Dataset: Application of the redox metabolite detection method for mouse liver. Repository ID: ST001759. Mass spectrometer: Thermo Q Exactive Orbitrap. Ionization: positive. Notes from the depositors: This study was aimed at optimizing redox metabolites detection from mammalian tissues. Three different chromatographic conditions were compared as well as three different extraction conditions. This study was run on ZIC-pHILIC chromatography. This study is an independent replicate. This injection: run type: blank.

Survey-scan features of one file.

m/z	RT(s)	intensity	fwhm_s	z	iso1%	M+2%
189.148	173	2.2e4	14	-	-	-
872.767	174	2.5e4	14	-	-	-
126.128	174	2.4e4	11	-	-	-
177.112	174	2.2e4	15	-	-	-
249.206	174	1.8e4	15	-	-	-
87.044	174	1.6e4	15	-	-	-
128.071	176	2.6e4	26	-	-	-
91.054	176	2.2e4	23	-	-	-
137.096	176	2.0e4	14	-	-	-
376.305	177	2.5e4	24	-	-	-
713.647	177	2.5e4	26	-	-	-
898.782	177	2.4e4	18	-	-	-
892.829	177	2.2e4	41	-	-	-
202.922	179	2.4e4	8	-	-	-
416.214	179	2.0e4	11	-	-	-
294.263	180	2.5e4	35	-	-	-
388.342	180	2.2e4	20	-	-	-
445.334	180	2.2e4	14	-	-	-
193.159	182	2.6e4	71	-	-	-
376.060	182	2.5e4	21	-	-	-
155.047	182	2.3e4	11	-	-	-
708.512	182	2.2e4	12	-	-	-
764.674	183	2.5e4	14	-	-	-
142.086	183	2.5e4	48	-	-	-
217.107	183	2.4e4	87	-	-	-
235.154	183	2.4e4	30	-	-	-
227.200	183	2.1e4	6	-	-	-
154.086	183	2.1e4	11	-	-	-
212.149	183	1.9e4	24	-	-	-
118.065	186	2.6e4	23	-	-	-
140.107	186	2.1e4	23	-	-	-
469.393	186	2.0e4	11	-	-	-
127.075	188	2.6e4	51	-	-	-
638.570	188	2.4e4	18	-	-	-
741.678	188	2.1e4	14	-	-	-
393.290	188	2.0e4	17	-	-	-
239.128	189	2.5e4	11	-	-	-
471.105	189	2.5e4	27	-	-	-
149.014	189	2.3e4	24	-	-	-
153.127	189	2.3e4	27	-	-	-
170.118	189	2.2e4	26	-	-	-
126.055	189	2.2e4	18	-	-	-
444.404	191	2.1e4	15	-	-	-
416.214	193	2.3e4	17	-	-	-
227.175	193	2.2e4	8	-	-	-
220.133	194	2.4e4	47	-	-	-
128.143	194	2.2e4	17	-	-	-
223.064	196	2.6e4	62	-	-	-
240.180	196	2.0e4	12	-	-	-
126.091	196	1.9e4	11	-	-	-
422.384	197	2.6e4	24	-	-	-
195.088	197	2.3e4	23	-	-	-
91.054	197	2.3e4	15	-	-	-
141.051	197	2.2e4	21	-	-	-
143.082	197	1.8e4	18	-	-	-
279.180	199	2.5e4	24	-	-	-
165.113	199	2.5e4	27	-	-	-
277.179	199	2.2e4	30	-	-	-
540.446	203	2.5e4	60	-	-	-
88.022	203	2.3e4	29	-	-	-
872.767	205	2.5e4	23	-	-	-
294.263	205	2.3e4	29	-	-	-
411.179	205	2.2e4	8	-	-	-
371.162	206	2.5e4	54	-	-	-
239.128	206	2.2e4	9	-	-	-
388.342	208	2.6e4	38	-	-	-
122.096	208	2.4e4	72	-	-	-
183.138	208	2.4e4	20	-	-	-
445.334	208	2.1e4	6	-	-	-
293.174	209	2.0e4	27	-	-	-
754.690	209	1.8e4	17	-	-	-
343.187	211	2.5e4	14	-	-	-
658.508	211	2.4e4	24	-	-	-
892.828	211	2.3e4	6	-	-	-
164.136	211	2.2e4	11	-	-	-
202.922	211	2.1e4	27	-	-	-
713.646	211	2.0e4	18	-	-	-
172.112	211	1.7e4	9	-	-	-
340.267	212	2.0e4	30	-	-	-
376.059	212	1.9e4	11	-	-	-
847.754	212	1.9e4	14	-	-	-
461.272	214	2.5e4	62	-	-	-
174.112	215	2.6e4	32	-	-	-
236.113	215	2.6e4	53	-	-	-
319.078	215	2.5e4	12	-	-	-
663.452	215	2.5e4	48	-	-	-
169.086	215	2.3e4	32	-	-	-
251.070	215	2.2e4	9	-	-	-
103.956	215	2.1e4	30	-	-	-
344.227	215	2.0e4	23	-	-	-
616.477	218	2.3e4	32	-	-	-
197.154	220	2.4e4	21	-	-	-
149.013	220	2.4e4	12	-	-	-
194.154	220	2.0e4	12	-	-	-
638.571	220	1.9e4	29	-	-	-
769.708	223	2.4e4	6	-	-	-
238.099	223	2.3e4	23	-	-	-
404.309	223	2.1e4	23	-	-	-
203.143	223	2.0e4	11	-	-	-
248.142	223	2.0e4	12	-	-	-
355.224	223	2.0e4	9	-	-	-
322.258	224	2.6e4	87	-	-	-
527.434	224	2.0e4	15	-	-	-
589.449	226	2.1e4	9	-	-	-
185.154	226	2.0e4	17	-	-	-
272.258	226	2.0e4	23	-	-	-
892.828	226	2.0e4	11	-	-	-
383.330	226	1.9e4	18	-	-	-
141.051	226	1.9e4	12	-	-	-
191.128	226	1.8e4	12	-	-	-
708.511	227	2.5e4	11	-	-	-
195.088	229	2.3e4	17	-	-	-
866.812	230	2.5e4	41	-	-	-
133.101	230	1.8e4	9	-	-	-
221.138	232	2.1e4	15	-	-	-
299.054	232	2.0e4	9	-	-	-
258.242	233	2.0e4	26	-	-	-
118.065	235	2.6e4	24	-	-	-
238.180	236	2.5e4	24	-	-	-
236.113	236	2.0e4	12	-	-	-
116.071	236	1.9e4	9	-	-	-
277.180	238	2.6e4	17	-	-	-
376.305	238	2.4e4	24	-	-	-
212.164	239	2.6e4	80	-	-	-
292.284	239	2.4e4	69	-	-	-
166.107	239	2.3e4	17	-	-	-
881.754	239	2.2e4	39	-	-	-
91.054	239	2.2e4	12	-	-	-
181.122	239	2.2e4	39	-	-	-
432.387	239	2.0e4	14	-	-	-
212.149	239	2.0e4	17	-	-	-
103.956	241	2.6e4	11	-	-	-
262.144	241	2.2e4	26	-	-	-
195.138	241	2.1e4	24	-	-	-
144.102	241	1.9e4	9	-	-	-
164.107	241	1.8e4	11	-	-	-
197.154	242	2.5e4	17	-	-	-
193.002	242	2.3e4	26	-	-	-
127.075	244	2.6e4	54	-	-	-
400.887	244	2.1e4	17	-	-	-
235.154	244	2.0e4	41	-	-	-
478.389	244	1.9e4	12	-	-	-
357.147	245	2.5e4	20	-	-	-
88.022	245	2.1e4	14	-	-	-
738.659	247	2.6e4	36	-	-	-
140.107	247	2.5e4	30	-	-	-
157.122	247	2.2e4	21	-	-	-
122.060	247	2.2e4	21	-	-	-
257.222	247	2.1e4	20	-	-	-
319.078	247	2.0e4	12	-	-	-
299.054	247	2.0e4	6	-	-	-
158.173	248	2.6e4	38	-	-	-
249.206	248	2.2e4	15	-	-	-
388.342	250	2.2e4	14	-	-	-
189.149	250	2.1e4	44	-	-	-
140.959	251	2.4e4	32	-	-	-
445.119	251	2.0e4	21	-	-	-
483.408	253	2.6e4	89	-	-	-
527.434	254	2.6e4	32	-	-	-
439.382	254	2.4e4	110	-	-	-
178.131	254	2.3e4	18	-	-	-
892.829	254	2.3e4	29	-	-	-
293.174	254	2.2e4	12	-	-	-
227.200	254	2.0e4	17	-	-	-
197.154	254	1.9e4	12	-	-	-
780.705	256	2.4e4	26	-	-	-
760.218	256	2.3e4	17	-	-	-
127.112	256	2.3e4	33	-	-	-
169.086	257	2.7e4	59	-	-	-
118.065	257	2.6e4	35	-	-	-
103.956	257	2.4e4	21	-	-	-
191.128	257	2.1e4	6	-	-	-
200.128	257	2.1e4	12	-	-	-
352.305	259	2.5e4	32	-	-	-
202.922	260	2.6e4	15	-	-	-
759.220	260	2.2e4	17	-	-	-
445.335	260	2.1e4	17	-	-	-
74.060	260	2.1e4	18	-	-	-
185.154	260	2.0e4	23	-	-	-
209.165	262	1.7e4	14	-	-	-
183.138	263	2.1e4	33	-	-	-
332.279	263	2.0e4	27	-	-	-
616.478	265	2.2e4	23	-	-	-
382.876	265	2.0e4	11	-	-	-
116.016	265	1.9e4	11	-	-	-
207.017	268	2.3e4	15	-	-	-
99.055	269	2.6e4	80	-	-	-
136.076	269	2.1e4	18	-	-	-
540.446	269	1.7e4	11	-	-	-
393.290	271	2.7e4	24	-	-	-
376.305	271	2.2e4	12	-	-	-
126.091	271	2.1e4	14	-	-	-
155.047	271	1.8e4	9	-	-	-
144.175	272	2.6e4	14	-	-	-
461.272	272	2.5e4	12	-	-	-
292.284	272	2.5e4	29	-	-	-
478.389	272	2.5e4	24	-	-	-
167.154	272	2.4e4	9	-	-	-
363.310	272	2.1e4	14	-	-	-
270.279	274	2.3e4	47	-	-	-
285.200	274	2.1e4	8	-	-	-
122.096	274	1.9e4	15	-	-	-
153.127	275	2.3e4	53	-	-	-
346.310	277	2.3e4	35	-	-	-
159.138	277	2.0e4	12	-	-	-
388.342	278	2.4e4	18	-	-	-
118.123	278	2.0e4	17	-	-	-
235.154	280	2.4e4	29	-	-	-
88.022	280	2.4e4	26	-	-	-
477.397	280	2.1e4	9	-	-	-
154.086	282	2.6e4	104	-	-	-
377.326	282	2.5e4	136	-	-	-
103.956	282	2.3e4	29	-	-	-
223.064	282	2.2e4	30	-	-	-
626.534	283	2.6e4	78	-	-	-
165.113	283	2.4e4	23	-	-	-
760.219	283	1.8e4	15	-	-	-
685.615	285	2.6e4	56	-	-	-
239.128	285	2.6e4	84	-	-	-
278.247	285	2.0e4	11	-	-	-
444.404	285	2.0e4	24	-	-	-
356.221	285	2.0e4	29	-	-	-
574.494	285	1.8e4	15	-	-	-
300.201	286	2.5e4	104	-	-	-
72.081	286	2.4e4	29	-	-	-
806.721	286	2.4e4	14	-	-	-
351.330	286	2.1e4	26	-	-	-
272.258	286	2.0e4	35	-	-	-
319.078	286	1.8e4	26	-	-	-
738.659	288	2.1e4	6	-	-	-
144.066	289	2.6e4	72	-	-	-
343.188	289	2.2e4	54	-	-	-
425.214	289	1.9e4	15	-	-	-
371.162	291	2.5e4	89	-	-	-
288.253	291	2.5e4	27	-	-	-
907.769	291	2.4e4	32	-	-	-
262.144	291	2.3e4	29	-	-	-
79.021	292	2.0e4	23	-	-	-
254.175	292	2.0e4	27	-	-	-
259.190	292	1.9e4	23	-	-	-
125.107	292	1.7e4	18	-	-	-
314.146	294	2.6e4	51	-	-	-
180.102	294	2.5e4	24	-	-	-
445.120	294	2.3e4	63	-	-	-
589.449	295	2.2e4	33	-	-	-
270.279	297	2.1e4	18	-	-	-
313.176	300	2.2e4	24	-	-	-
167.154	300	2.0e4	20	-	-	-
165.091	300	1.9e4	20	-	-	-
122.060	301	2.2e4	59	-	-	-
164.107	301	1.8e4	17	-	-	-
159.138	301	1.7e4	11	-	-	-
376.305	303	2.1e4	24	-	-	-
708.512	303	2.1e4	23	-	-	-
320.315	303	2.0e4	6	-	-	-
686.199	303	2.0e4	8	-	-	-
332.279	303	1.8e4	12	-	-	-
293.196	304	2.5e4	54	-	-	-
140.107	304	2.5e4	9	-	-	-
181.122	304	2.2e4	36	-	-	-
422.869	304	2.1e4	30	-	-	-
273.253	306	2.0e4	15	-	-	-
189.149	307	2.6e4	128	-	-	-
426.209	307	2.5e4	17	-	-	-
285.200	307	2.3e4	41	-	-	-
240.180	307	2.1e4	15	-	-	-
404.309	307	1.9e4	12	-	-	-
195.138	309	2.3e4	14	-	-	-
91.054	309	2.1e4	33	-	-	-
81.045	309	2.1e4	32	-	-	-
288.253	309	2.1e4	23	-	-	-
227.175	310	1.6e4	11	-	-	-
881.753	312	1.7e4	15	-	-	-
527.434	312	1.7e4	11	-	-	-
191.111	313	1.8e4	12	-	-	-
629.553	315	2.6e4	29	-	-	-
187.133	315	1.7e4	17	-	-	-
469.393	315	1.5e4	9	-	-	-
157.086	316	1.7e4	26	-	-	-
279.180	318	2.2e4	44	-	-	-
292.284	318	2.1e4	20	-	-	-
436.304	318	1.7e4	11	-	-	-
200.201	319	2.5e4	122	-	-	-
369.351	319	2.2e4	18	-	-	-
352.305	321	2.5e4	23	-	-	-
262.143	321	2.4e4	29	-	-	-
682.596	321	2.4e4	20	-	-	-
768.705	321	2.4e4	35	-	-	-
196.126	321	2.2e4	30	-	-	-
366.874	321	2.1e4	15	-	-	-
297.242	321	2.1e4	21	-	-	-
341.093	321	1.9e4	17	-	-	-
272.258	322	2.6e4	14	-	-	-
191.128	322	2.6e4	41	-	-	-
164.136	322	2.5e4	44	-	-	-
322.258	322	2.1e4	20	-	-	-
616.478	322	2.0e4	23	-	-	-
162.929	322	1.9e4	24	-	-	-
186.197	322	1.7e4	12	-	-	-
425.287	324	2.0e4	12	-	-	-
159.138	324	2.0e4	11	-	-	-
319.078	324	1.9e4	15	-	-	-
187.097	324	1.7e4	17	-	-	-
116.016	324	1.6e4	15	-	-	-
250.891	324	1.6e4	9	-	-	-
126.091	325	2.5e4	15	-	-	-
194.175	325	2.2e4	17	-	-	-
167.154	325	2.2e4	14	-	-	-
153.127	325	2.1e4	14	-	-	-
685.616	325	1.9e4	15	-	-	-
186.944	327	2.4e4	14	-	-	-
125.107	327	2.2e4	12	-	-	-
131.118	327	2.0e4	18	-	-	-
821.740	327	1.9e4	9	-	-	-
278.903	327	1.8e4	9	-	-	-
907.770	327	1.8e4	17	-	-	-
357.147	327	1.8e4	11	-	-	-
88.022	327	1.7e4	12	-	-	-
144.175	328	2.7e4	94	-	-	-
657.585	328	2.2e4	44	-	-	-
74.098	330	2.4e4	21	-	-	-
411.179	330	2.3e4	42	-	-	-
87.044	330	2.0e4	11	-	-	-
766.690	331	1.8e4	8	-	-	-
550.218	331	1.7e4	11	-	-	-
178.131	333	2.4e4	24	-	-	-
340.267	333	2.3e4	6	-	-	-
378.357	333	2.1e4	14	-	-	-
118.065	334	2.5e4	154	-	-	-
477.397	334	2.5e4	14	-	-	-
343.188	334	2.3e4	9	-	-	-
273.253	334	2.2e4	24	-	-	-
186.160	334	2.1e4	14	-	-	-
156.102	334	2.0e4	33	-	-	-
100.039	334	1.6e4	15	-	-	-
285.200	336	2.6e4	12	-	-	-
180.102	336	2.4e4	11	-	-	-
223.096	336	2.2e4	15	-	-	-
235.154	336	2.2e4	20	-	-	-
445.335	336	2.1e4	27	-	-	-
792.705	336	1.9e4	8	-	-	-
589.450	336	1.7e4	11	-	-	-
154.123	337	2.2e4	15	-	-	-
313.176	337	2.1e4	17	-	-	-
135.044	337	1.9e4	14	-	-	-
444.404	337	1.9e4	26	-	-	-
155.047	339	2.1e4	18	-	-	-
321.913	339	1.9e4	12	-	-	-
340.882	339	1.9e4	17	-	-	-
284.294	340	2.5e4	17	-	-	-
137.096	340	1.9e4	23	-	-	-
153.127	340	1.9e4	12	-	-	-
258.242	340	1.9e4	23	-	-	-
230.175	342	2.5e4	83	-	-	-
99.055	342	2.3e4	44	-	-	-
111.117	342	1.8e4	14	-	-	-
294.206	342	1.8e4	20	-	-	-
272.258	343	2.4e4	20	-	-	-
227.200	343	2.1e4	33	-	-	-
322.258	343	2.0e4	11	-	-	-
140.107	343	1.9e4	30	-	-	-
557.246	343	1.9e4	33	-	-	-
131.086	345	2.3e4	74	-	-	-
494.352	345	2.1e4	18	-	-	-
864.798	345	1.9e4	8	-	-	-
72.081	346	2.3e4	42	-	-	-
221.138	346	2.3e4	11	-	-	-
88.022	346	1.7e4	15	-	-	-
426.209	346	1.5e4	12	-	-	-
74.060	348	2.5e4	106	-	-	-
196.126	348	2.4e4	59	-	-	-
157.086	348	2.2e4	47	-	-	-
550.217	348	2.1e4	9	-	-	-
131.118	348	2.0e4	20	-	-	-
195.138	348	2.0e4	18	-	-	-
343.188	349	2.3e4	18	-	-	-
251.070	349	2.1e4	30	-	-	-
589.449	349	2.1e4	11	-	-	-
212.149	349	1.8e4	15	-	-	-
537.355	351	2.4e4	12	-	-	-
122.096	351	2.1e4	44	-	-	-
257.222	351	1.9e4	17	-	-	-
87.044	352	1.8e4	15	-	-	-
180.102	354	2.4e4	11	-	-	-
344.228	354	1.8e4	26	-	-	-
299.258	354	1.6e4	17	-	-	-
352.305	355	2.0e4	11	-	-	-
270.279	355	1.9e4	15	-	-	-
145.122	355	1.8e4	20	-	-	-
189.123	355	1.8e4	11	-	-	-
162.099	355	1.7e4	14	-	-	-
425.363	357	2.4e4	158	-	-	-
849.770	357	2.1e4	12	-	-	-
222.112	357	2.1e4	20	-	-	-
151.075	358	1.9e4	9	-	-	-
864.797	360	2.0e4	12	-	-	-
256.175	361	2.5e4	127	-	-	-
212.149	361	2.2e4	27	-	-	-
159.138	361	2.0e4	42	-	-	-
540.447	361	1.6e4	26	-	-	-
